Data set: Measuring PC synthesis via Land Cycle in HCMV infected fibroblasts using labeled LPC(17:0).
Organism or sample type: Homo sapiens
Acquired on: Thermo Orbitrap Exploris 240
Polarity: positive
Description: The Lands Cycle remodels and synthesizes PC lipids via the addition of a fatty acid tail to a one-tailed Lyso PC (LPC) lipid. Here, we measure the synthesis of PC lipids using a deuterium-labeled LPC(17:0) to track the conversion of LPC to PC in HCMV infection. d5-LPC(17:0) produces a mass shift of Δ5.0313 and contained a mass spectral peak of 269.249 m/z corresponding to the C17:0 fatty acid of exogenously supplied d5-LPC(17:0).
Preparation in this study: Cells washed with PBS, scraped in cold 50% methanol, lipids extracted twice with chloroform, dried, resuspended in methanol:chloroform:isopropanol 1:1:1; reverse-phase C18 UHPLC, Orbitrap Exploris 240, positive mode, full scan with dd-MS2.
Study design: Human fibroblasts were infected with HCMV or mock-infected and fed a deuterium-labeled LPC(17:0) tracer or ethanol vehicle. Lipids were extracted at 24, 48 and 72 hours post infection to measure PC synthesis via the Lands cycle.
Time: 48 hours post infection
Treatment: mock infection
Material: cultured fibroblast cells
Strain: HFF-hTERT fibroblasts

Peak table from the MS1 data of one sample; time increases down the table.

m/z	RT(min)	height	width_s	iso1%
613.182	8.20	1.1e5	10	-
560.479	8.20	1.0e5	25	-
866.530	8.20	7.2e4	4	-
774.539	8.21	6.7e5	5	37
274.274	8.21	1.2e5	4	-
477.441	8.21	1.2e5	20	-
1348.887	8.21	1.2e5	3	-
572.525	8.22	2.4e5	5	-
834.524	8.22	2.1e5	17	38
577.480	8.22	1.6e5	4	-
842.527	8.22	1.2e5	4	-
660.592	8.23	5.8e5	6	45
652.671	8.23	4.2e5	3	52
766.656	8.23	4.1e5	5	46
771.637	8.23	2.7e5	4	-
656.618	8.23	2.3e5	6	39
683.489	8.23	2.1e5	4	-
537.488	8.23	1.7e5	6	-
761.713	8.23	1.7e5	6	-
624.640	8.23	1.5e5	4	-
587.549	8.23	1.4e5	6	-
854.654	8.23	1.2e5	12	-
775.666	8.23	1.0e5	10	-
852.647	8.24	6.9e5	13	-
885.787	8.24	4.1e5	4	63
593.598	8.24	3.7e5	5	46
803.577	8.24	3.3e5	7	-
623.583	8.24	2.7e5	3	-
634.541	8.24	2.2e5	6	-
718.635	8.24	2.1e5	2	-
680.619	8.24	2.0e5	7	-
639.497	8.24	1.8e5	4	-
824.554	8.24	1.7e5	7	-
847.667	8.24	1.7e5	6	-
914.663	8.24	1.6e5	7	76
664.624	8.24	1.5e5	3	-
738.642	8.24	1.4e5	5	-
586.452	8.24	1.1e5	25	-
843.598	8.24	9.6e4	4	-
704.580	8.25	1.2e5	11	-
704.617	8.25	1.0e5	2	-
521.367	8.25	1.0e5	6	-
610.409	8.25	8.7e4	8	-
453.225	8.25	7.5e4	6	-
802.685	8.26	7.5e5	9	-
842.562	8.26	2.3e5	6	61
871.621	8.26	1.4e5	7	-
624.236	8.27	6.0e5	6	55
877.639	8.27	3.5e5	8	-
853.650	8.27	3.1e5	14	-
630.619	8.27	2.7e5	6	-
764.606	8.27	1.8e5	9	-
858.663	8.27	1.3e5	7	-
819.649	8.27	1.3e5	4	-
792.672	8.28	8.2e5	5	73
203.081	8.28	4.2e5	11	-
804.589	8.28	2.6e5	7	-
749.590	8.28	1.6e5	6	-
823.131	8.28	1.5e5	10	-
955.810	8.28	1.2e5	4	-
537.535	8.28	1.0e5	4	-
1645.340	8.29	2.1e5	3	107
876.670	8.29	1.9e5	4	-
419.262	8.29	1.6e5	21	-
1139.822	8.29	1.5e5	3	-
897.786	8.29	1.5e5	6	-
498.400	8.29	1.4e5	4	-
854.691	8.29	1.1e5	4	-
688.199	8.29	9.0e4	4	-
822.662	8.30	2.8e5	5	146
1242.506	8.30	2.3e5	5	85
785.653	8.30	2.0e5	7	-
464.264	8.30	1.3e5	19	-
912.646	8.30	1.1e5	6	-
851.639	8.32	6.9e5	7	-
778.573	8.32	4.6e5	9	51
897.636	8.32	4.3e5	10	77
971.641	8.32	3.5e5	11	-
833.160	8.32	3.3e5	6	-
900.647	8.32	2.5e5	8	63
870.161	8.32	2.5e5	9	68
921.648	8.32	2.3e5	6	-
879.671	8.32	1.9e5	9	-
933.635	8.32	1.7e5	6	77
856.653	8.32	1.6e5	3	-
966.628	8.32	1.4e5	10	-
274.274	8.32	9.6e4	4	-
869.607	8.32	8.8e4	9	-
780.556	8.32	7.2e4	6	-
829.651	8.33	7.6e5	10	40
824.615	8.33	6.2e5	9	58
890.664	8.33	5.7e5	14	76
426.319	8.33	3.9e5	6	-
843.657	8.33	2.7e5	11	-
867.153	8.33	2.1e5	4	-
730.539	8.33	2.1e5	16	-
904.157	8.33	2.0e5	6	-
700.253	8.33	1.6e5	11	-
665.511	8.33	1.5e5	4	-
805.593	8.33	1.4e5	9	-
853.695	8.33	1.3e5	11	-
881.729	8.33	1.3e5	4	-
479.392	8.33	1.2e5	7	-
503.356	8.33	9.6e4	6	-
682.634	8.34	3.7e5	4	46
203.086	8.34	2.5e5	10	-
1039.628	8.34	1.6e5	8	-
825.175	8.34	1.6e5	8	-
692.642	8.34	1.2e5	3	-
800.556	8.34	1.1e5	5	-
839.679	8.35	8.1e5	6	46
824.652	8.35	4.9e5	28	-
598.541	8.35	3.7e5	5	41
920.643	8.35	3.7e5	9	-
660.556	8.35	3.7e5	4	47
644.597	8.35	2.8e5	4	36
603.496	8.35	2.6e5	5	45
846.624	8.35	2.2e5	21	62
744.650	8.35	1.9e5	4	-
872.637	8.35	1.8e5	16	-
878.664	8.35	1.8e5	6	-
563.503	8.35	1.7e5	5	-
786.633	8.35	1.6e5	12	-
632.598	8.35	1.4e5	4	57
912.603	8.35	1.2e5	6	-
754.538	8.35	1.0e5	8	-
648.630	8.35	9.6e4	7	-
796.583	8.36	4.9e5	6	45
893.625	8.36	3.3e5	11	89
869.662	8.36	2.7e5	7	63
720.650	8.36	2.6e5	8	-
1076.875	8.36	2.5e5	3	-
1150.819	8.36	2.2e5	4	-
972.644	8.36	1.9e5	9	-
830.607	8.36	1.8e5	4	-
865.147	8.36	1.4e5	9	-
956.739	8.36	1.4e5	3	-
849.651	8.36	1.3e5	10	-
899.642	8.36	1.2e5	7	-
780.634	8.36	1.1e5	6	-
965.625	8.37	2.3e5	14	-
1033.612	8.37	1.3e5	12	48
967.630	8.37	8.8e4	8	-
636.557	8.38	4.3e5	7	46
786.682	8.38	3.0e5	4	-
808.666	8.38	2.3e5	7	-
426.821	8.38	2.0e5	6	-
626.586	8.38	1.3e5	9	-
1172.800	8.38	1.2e5	5	-
596.598	8.39	1.3e5	3	-
721.653	8.39	1.3e5	6	-
626.234	8.39	1.1e5	8	-
537.166	8.39	1.0e5	19	-
569.367	8.39	9.4e4	11	-
641.546	8.40	5.2e5	4	-
1215.992	8.40	3.2e5	3	72
825.655	8.40	3.1e5	26	-
601.521	8.40	2.3e5	9	-
1022.746	8.40	2.2e5	6	96
696.615	8.40	1.7e5	6	-
873.641	8.40	1.5e5	13	-
828.585	8.40	1.2e5	8	62
792.638	8.40	1.1e5	9	-
818.591	8.40	9.1e4	14	-
477.943	8.40	9.0e4	16	-
576.571	8.41	8.1e5	4	42
635.465	8.41	5.8e5	5	30
398.335	8.41	5.7e5	9	15
636.592	8.41	4.8e5	4	38
594.582	8.41	4.4e5	4	44
1000.766	8.41	4.3e5	4	51
688.608	8.41	3.9e5	4	46
806.607	8.41	3.4e5	8	63
597.509	8.41	2.9e5	4	39
772.702	8.41	2.8e5	4	65
641.511	8.41	2.5e5	8	-
653.571	8.41	2.4e5	4	58
695.703	8.41	1.8e5	3	-
687.478	8.41	1.7e5	4	-
737.713	8.41	1.3e5	3	-
738.717	8.41	1.1e5	4	-
693.564	8.42	5.0e5	4	50
616.564	8.42	2.0e5	5	61
731.541	8.42	7.5e4	17	-
812.699	8.43	4.4e5	4	-
630.479	8.43	7.9e4	5	-
484.384	8.43	7.7e4	3	-
811.666	8.44	5.2e5	14	-
834.680	8.44	4.5e5	4	-
624.556	8.44	1.4e5	7	49
836.543	8.44	1.2e5	28	-
712.645	8.45	7.4e5	6	55
820.663	8.45	4.9e5	4	47
798.682	8.45	4.6e5	4	-
663.495	8.45	1.5e5	5	-
708.649	8.45	8.8e4	7	-
629.511	8.45	6.8e4	6	-
822.599	8.46	5.1e5	7	51
481.425	8.46	4.7e5	6	31
669.578	8.46	1.5e5	6	-
806.651	8.46	1.5e5	6	-
868.604	8.46	1.0e5	16	-
503.356	8.46	9.5e4	13	-
313.274	8.47	7.1e5	5	25
721.719	8.47	4.5e5	6	48
747.716	8.47	1.5e5	4	-
844.578	8.47	1.4e5	6	-
569.514	8.47	1.4e5	4	-
929.670	8.47	7.4e4	4	-
890.744	8.47	7.2e4	4	-
607.470	8.48	2.4e5	4	40
678.639	8.48	1.3e5	4	-
613.182	8.48	9.9e4	19	-
660.488	8.48	9.6e4	8	-
537.535	8.48	7.8e4	14	-
864.573	8.48	6.4e4	11	-
656.618	8.49	6.2e5	4	44
800.652	8.49	4.7e5	16	-
638.656	8.49	3.7e5	4	44
861.682	8.49	3.6e5	9	66
628.587	8.49	3.5e5	5	43
854.664	8.49	3.2e5	14	68
791.691	8.49	3.0e5	9	-
916.679	8.49	2.4e5	15	57
846.679	8.49	2.4e5	4	58
824.698	8.49	2.2e5	4	47
1160.004	8.49	1.6e5	4	89
814.560	8.49	1.2e5	11	-
659.483	8.49	1.1e5	6	-
765.644	8.49	1.0e5	28	-
788.546	8.49	9.0e4	17	-
453.225	8.49	8.6e4	62	-
420.319	8.49	8.3e4	16	-
396.332	8.49	6.3e4	13	-
838.685	8.50	6.6e5	9	-
573.533	8.50	3.5e5	4	42
610.625	8.50	1.3e5	4	-
803.691	8.51	4.9e5	9	22
763.729	8.51	4.2e5	6	62
848.653	8.51	2.5e5	13	-
380.352	8.51	1.3e5	6	-
906.617	8.51	7.9e4	10	-
835.527	8.51	6.5e4	36	-
684.590	8.52	2.2e5	5	59
756.635	8.52	2.0e5	6	61
826.570	8.53	1.4e5	7	68
823.667	8.54	4.3e5	9	-
804.588	8.54	4.2e5	8	63
634.613	8.56	1.5e5	5	-
637.559	8.56	8.4e4	4	-
652.624	8.56	7.9e4	8	-
649.628	8.56	7.8e4	6	-
578.587	8.56	7.4e4	3	-
339.289	8.57	7.2e5	4	21
682.635	8.57	4.6e5	4	57
740.657	8.57	3.8e5	4	46
654.603	8.57	3.7e5	4	39
849.683	8.57	3.0e5	9	37
1164.834	8.57	2.6e5	4	73
661.518	8.57	2.3e5	4	32
633.486	8.57	2.0e5	4	46
808.621	8.57	1.9e5	13	44
754.673	8.57	1.6e5	4	51
668.618	8.57	1.3e5	6	48
656.563	8.57	1.1e5	3	-
739.661	8.57	9.4e4	4	-
835.240	8.57	7.9e4	10	-
469.220	8.57	7.7e4	13	-
705.525	8.57	6.8e4	4	-
892.679	8.58	5.1e5	18	-
596.598	8.58	2.2e5	4	29
595.530	8.58	2.1e5	4	44
1186.816	8.58	1.8e5	4	75
832.622	8.58	9.5e4	8	-
988.766	8.58	8.7e4	4	-
756.553	8.58	8.3e4	11	-
784.665	8.58	8.2e4	8	-
830.603	8.58	7.1e4	6	-
1263.118	8.58	6.2e4	3	-
773.731	8.59	3.3e5	4	53
672.607	8.59	2.2e5	7	39
733.718	8.59	1.9e5	5	61
732.589	8.59	9.8e4	6	-
478.449	8.59	9.4e4	24	-
647.501	8.59	6.5e4	3	-
850.633	8.60	1.7e5	5	-
694.592	8.60	1.5e5	4	45
640.624	8.60	7.7e4	4	-
705.687	8.60	6.8e4	3	-
690.651	8.60	6.3e4	4	-
644.596	8.63	7.2e4	3	-
773.654	8.63	7.1e4	4	-
826.632	8.64	3.2e5	11	57
622.613	8.64	3.0e5	4	43
666.640	8.64	1.9e5	5	50
848.615	8.64	1.2e5	11	72
361.274	8.64	9.2e4	4	-
758.606	8.65	7.4e5	7	50
780.588	8.65	2.9e5	8	61
590.587	8.65	1.3e5	5	48
623.501	8.65	1.2e5	5	-
702.640	8.65	1.0e5	4	-
608.598	8.65	1.0e5	3	-
802.570	8.66	1.3e5	6	60
618.546	8.66	1.3e5	4	-
782.650	8.66	1.2e5	8	57
794.687	8.67	6.7e5	4	50
913.818	8.67	6.1e5	4	78
609.593	8.67	3.4e5	4	49
710.714	8.67	3.3e5	4	44
878.688	8.67	2.2e5	4	54
632.634	8.67	1.9e5	4	43
766.675	8.67	1.2e5	6	59
856.705	8.67	9.9e4	4	-
686.572	8.67	9.7e4	4	-
696.698	8.67	8.9e4	3	-
866.744	8.67	7.6e4	5	-
296.295	8.67	7.5e4	3	-
650.645	8.67	7.4e4	4	-
820.665	8.67	7.2e4	6	-
454.374	8.67	6.4e4	5	-
708.650	8.68	2.0e5	5	42
902.667	8.68	1.9e5	4	-
899.802	8.68	1.1e5	3	64
877.690	8.68	7.7e4	4	-
621.545	8.68	7.0e4	5	-
659.501	8.68	6.6e4	4	-
603.535	8.69	4.7e5	6	46
680.619	8.69	1.2e5	6	52
721.718	8.69	8.7e4	4	-
698.255	8.70	7.6e5	4	60
730.614	8.70	7.1e5	4	66
735.734	8.70	4.0e5	5	49
520.509	8.70	3.9e5	4	36
893.682	8.70	3.3e5	17	-
694.719	8.70	3.1e5	4	43
850.666	8.70	2.2e5	15	56
760.616	8.70	1.3e5	9	44
761.731	8.70	1.2e5	4	43
680.703	8.70	9.8e4	3	-
660.613	8.70	7.7e4	10	-
792.670	8.70	7.2e4	12	-
860.696	8.71	7.5e5	5	58
838.714	8.71	7.3e5	4	47
656.598	8.71	5.1e5	4	42
692.656	8.71	1.5e5	4	70
732.649	8.71	1.3e5	5	60
662.572	8.72	6.3e5	4	34
667.527	8.72	2.5e5	5	51
806.604	8.72	1.9e5	7	-
721.596	8.72	1.8e5	5	58
600.556	8.72	1.7e5	7	48
939.836	8.72	9.9e4	4	69
800.733	8.72	8.7e4	4	-
681.603	8.72	7.5e4	3	-
820.703	8.72	7.3e4	3	-
828.584	8.72	6.3e4	11	-
565.519	8.73	4.8e5	4	38
605.512	8.73	3.3e5	4	35
746.666	8.73	3.2e5	4	58
684.650	8.73	3.0e5	7	55
830.662	8.73	1.9e5	16	73
716.640	8.73	1.2e5	4	57
649.517	8.73	9.5e4	4	-
784.622	8.74	4.7e5	8	48
922.660	8.74	2.0e5	11	-
968.644	8.74	7.7e4	8	-
621.561	8.74	7.4e4	4	-
892.760	8.74	7.2e4	6	75
846.682	8.74	6.9e4	9	67
818.710	8.75	8.0e5	9	-
838.183	8.75	3.0e5	8	18
835.667	8.75	1.9e5	12	75
895.642	8.75	1.9e5	9	-
808.667	8.75	1.3e5	6	-
974.660	8.75	1.2e5	9	-
807.608	8.75	1.1e5	6	-
1041.645	8.75	9.0e4	9	55
654.619	8.75	8.0e4	7	-
655.622	8.75	7.7e4	3	-
371.316	8.75	7.4e4	24	-
424.218	8.75	7.0e4	24	-
906.171	8.75	6.5e4	3	-
899.653	8.77	1.7e5	10	65
427.327	8.77	1.2e5	6	47
905.669	8.78	6.9e5	10	55
672.629	8.78	1.5e5	6	47
967.639	8.78	1.3e5	9	-
853.654	8.78	1.1e5	11	-
662.645	8.78	9.0e4	3	-
973.657	8.79	1.8e5	10	-
1002.782	8.79	1.2e5	3	-
880.678	8.79	1.1e5	16	64
923.662	8.79	8.8e4	13	-
1035.628	8.79	7.6e4	9	69
871.683	8.79	6.9e4	7	-
790.657	8.79	6.8e4	15	69
896.644	8.80	1.4e5	12	79
689.589	8.80	1.1e5	4	-
1024.764	8.80	6.8e4	4	-
